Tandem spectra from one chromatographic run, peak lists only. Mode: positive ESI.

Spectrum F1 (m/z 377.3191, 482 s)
Main peaks [> 20 %]: 157.1035,158.1073,159.1191,377.3189
Other peaks [≤ 20 %]: 171.1183,183.1140,209.1298,235.1446,237.1606,249.1689,250.1683,252.1875,253.1883,375.3052

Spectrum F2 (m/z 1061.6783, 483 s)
Main peaks [> 20 %]: 333.2042,473.2498,603.3444,615.3515,645.3574,729.4456,801.4761,889.5819,901.5400,901.5862,971.5673,973.5979,1059.6627,1061.6709

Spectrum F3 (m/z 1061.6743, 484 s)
Main peaks [> 20 %]: 333.2000,643.3802,801.4772,889.5542,973.5930,1059.6708,1061.6775
Other peaks [≤ 20 %]: 489.2554,627.3467,641.3760,685.4097,715.4434,901.5742,941.5927

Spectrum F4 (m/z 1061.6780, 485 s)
Main peaks [> 20 %]: 635.4273,973.5944,974.5927,1059.6692,1061.6805
Other peaks [≤ 20 %]: 333.2020,335.2179,431.2407,599.3564,603.3546,727.4559,741.4547,843.5637,901.5652

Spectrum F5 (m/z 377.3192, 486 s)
Main peaks [> 20 %]: 157.1039,159.1194,377.3188
Other peaks [≤ 20 %]: 107.0901,142.0809,149.1359,158.1078,160.1234,171.1194,183.1180,197.1335,251.1778,252.1855,253.1959

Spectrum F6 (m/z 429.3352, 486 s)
Main peaks [> 20 %]: 107.0902,109.1065,145.1034,147.1199,161.0981,161.1350,173.0984,175.1136,187.1143,189.1294,191.1082,393.3134,411.3254,429.3358

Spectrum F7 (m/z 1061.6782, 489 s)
Main peaks [> 20 %]: 973.5875,974.5913,1061.6792
Other peaks [≤ 20 %]: 333.2017,629.3641,699.4434,741.4556,755.4706,813.4767,814.4832,827.4982,843.5598,901.5666,975.5991

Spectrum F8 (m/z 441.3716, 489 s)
Main peaks [> 20 %]: 441.3710
Other peaks [≤ 20 %]: 135.1198,137.1367,149.0980,149.1346,175.1488,177.1643,189.1662,191.1818,215.1820,233.1897,235.1708,287.2368,288.2408

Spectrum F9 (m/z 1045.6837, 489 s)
Main peaks [> 20 %]: 797.4852,957.5951,958.5974,1045.6812
Other peaks [≤ 20 %]: 333.2002,531.3258,533.3398,613.3765,717.4697,867.5705,869.5042,885.5763,959.5999,1043.6658

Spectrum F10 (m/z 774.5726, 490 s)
Main peaks [> 20 %]: 184.0753
Other peaks [≤ 20 %]: 138.0947,139.1168,147.1201,227.1281,251.2392,259.2064,275.1994,277.2180,286.2712,290.2494,291.2383,507.3974,599.5067

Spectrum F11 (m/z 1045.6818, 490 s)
Main peaks [> 20 %]: 957.6017,958.5951,1045.6879
Other peaks [≤ 20 %]: 319.1516,333.2046,335.2162,629.3636,717.4485,797.4785,811.4965,867.5628,885.5731,899.5953,959.6047

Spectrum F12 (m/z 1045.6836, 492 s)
Main peaks [> 20 %]: 957.5927,958.6010,1045.6837
Other peaks [≤ 20 %]: 333.2013,573.3414,699.4341,739.4761,755.4727,785.4811,797.4833,811.5008,885.5690,886.5745,1043.6637

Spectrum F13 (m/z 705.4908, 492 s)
Main peaks [> 20 %]: 184.0750,463.2659,487.2632,617.4025
Other peaks [≤ 20 %]: 185.0771,207.1013,211.0590,223.1306,335.2157,445.2545,464.2694,488.2686,575.3552,576.3594

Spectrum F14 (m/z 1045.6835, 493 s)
Main peaks [> 20 %]: 957.5924,958.6003,1045.6823
Other peaks [≤ 20 %]: 589.3378,629.3700,715.4707,741.4578,755.4745,797.4806,813.4865,867.5679,885.5729,886.5773,959.6037

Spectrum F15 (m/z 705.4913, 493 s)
Main peaks [> 20 %]: 184.0755,463.2689,487.2673,557.3448,575.3571,617.4008
Other peaks [≤ 20 %]: 207.0991,211.0586,263.1244,335.2167,423.2347,435.2331,488.2679,576.3594

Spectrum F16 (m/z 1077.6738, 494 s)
Main peaks [> 20 %]: 249.1103,393.2229,447.2398,564.6409,565.6418,603.3434,745.4542,905.5518,906.5624,1075.6566,1077.6652
Other peaks [≤ 20 %]: 405.2227,515.3310,589.3409

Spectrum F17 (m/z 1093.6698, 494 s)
Main peaks [> 20 %]: 267.1235,489.2404,491.2616,559.3272,577.3292,589.3358,591.3477,601.3453,603.3495,615.3504,643.3514,761.4412,762.4566,1093.6716

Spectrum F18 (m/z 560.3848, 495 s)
Main peaks [> 20 %]: 347.1394,403.2028,404.2049,459.2626
Other peaks [≤ 20 %]: 215.0473,291.0782,292.0858,348.1456,405.2107,460.2719,461.2696,515.3282,516.3360,517.3318

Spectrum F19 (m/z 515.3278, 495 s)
Main peaks [> 20 %]: 291.0790,347.1393,403.2007,404.2068
Other peaks [≤ 20 %]: 180.1051,197.0374,215.0471,253.0953,292.0870,309.1542,348.1412,405.2065,459.2632,460.2686

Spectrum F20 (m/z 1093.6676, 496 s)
Main peaks [> 20 %]: 249.1066,265.1393,601.3311,749.4410,921.5558,1093.6722
Other peaks [≤ 20 %]: 489.2445,503.2635,519.2546,547.3226,629.3649,645.3566,661.3639,922.5626

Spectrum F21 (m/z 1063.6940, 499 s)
Main peaks [> 20 %]: 1063.6956
Other peaks [≤ 20 %]: 531.3310,589.3402,603.3516,715.4413,729.4581,889.5670,890.5660,903.5872,904.5800,933.5522,934.5634,975.6108,1061.6797

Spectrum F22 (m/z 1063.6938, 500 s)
Main peaks [> 20 %]: 903.5797,1063.6952
Other peaks [≤ 20 %]: 587.3545,589.3353,603.3489,715.4403,729.4540,889.5707,901.5928,904.5865,917.5933,933.5536,975.6036,1061.6787

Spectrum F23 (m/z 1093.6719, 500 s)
Main peaks [> 20 %]: 561.3393,577.3350,589.3345,591.3508,603.3453,645.3592,659.3765,661.3571,749.4476,750.4465,805.4789,921.5554,922.5571,1093.6710

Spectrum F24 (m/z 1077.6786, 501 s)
Main peaks [> 20 %]: 377.2264,393.2203,461.2499,577.3364,615.3461,645.3652,661.3529,905.5643,906.5569,1077.6689
Other peaks [≤ 20 %]: 337.1617,431.2356,561.3457,771.4667

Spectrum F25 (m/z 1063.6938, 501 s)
Main peaks [> 20 %]: 933.5559,1063.6992
Other peaks [≤ 20 %]: 627.3537,739.4733,741.4695,743.4703,755.4564,773.4518,813.4783,903.5838,904.5910,917.6005,934.5590,1061.6765

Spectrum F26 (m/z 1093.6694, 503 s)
Main peaks [> 20 %]: 405.2256,577.3340,589.3340,590.3384,591.3452,603.3514,661.3575,715.4469,731.4360,749.4457,750.4445,921.5585,922.5605,1093.6682

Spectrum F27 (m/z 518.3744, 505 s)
Main peaks [> 20 %]: 305.1306,361.1923,417.2545
Other peaks [≤ 20 %]: 249.0670,306.1324,362.1953,363.2005,418.2584,473.3174,474.3199

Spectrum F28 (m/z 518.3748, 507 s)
Main peaks [> 20 %]: 305.1290,361.1923,362.1952,417.2535
Other peaks [≤ 20 %]: 249.0692,306.1353,418.2563,473.3184,474.3222

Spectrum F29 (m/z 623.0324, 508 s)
Main peaks [> 20 %]: 393.9702,455.9862,475.9929,477.9891,540.0057,558.0172,623.0319
Other peaks [≤ 20 %]: 289.9418,331.9550,351.9585,413.9768,415.9727,541.0067,620.7053

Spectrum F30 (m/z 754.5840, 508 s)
Main peaks [> 20 %]: 145.1052,159.1201,184.0740,245.2283,257.2270,274.2529,275.2376,292.2632,300.2928,574.5164
Other peaks [≤ 20 %]: 147.1190,258.2293,556.5051,575.5196

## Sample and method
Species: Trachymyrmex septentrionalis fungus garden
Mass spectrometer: maXis
Study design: Fungus gardens of the fungus-growing ant Trachymyrmex septentrionalis were treated with Trichoderma sp. JKS1884 or PBS control or left untreated (dry), with or without ants. Fungus garden and ant extracts were sampled at day 0, 2 and 4 to follow metabolite changes during colonization.
Material: fungus garden
Time: day 0
Treatment: untreated (dry)
Extract: dichloromethane:methanol 2:1
Project: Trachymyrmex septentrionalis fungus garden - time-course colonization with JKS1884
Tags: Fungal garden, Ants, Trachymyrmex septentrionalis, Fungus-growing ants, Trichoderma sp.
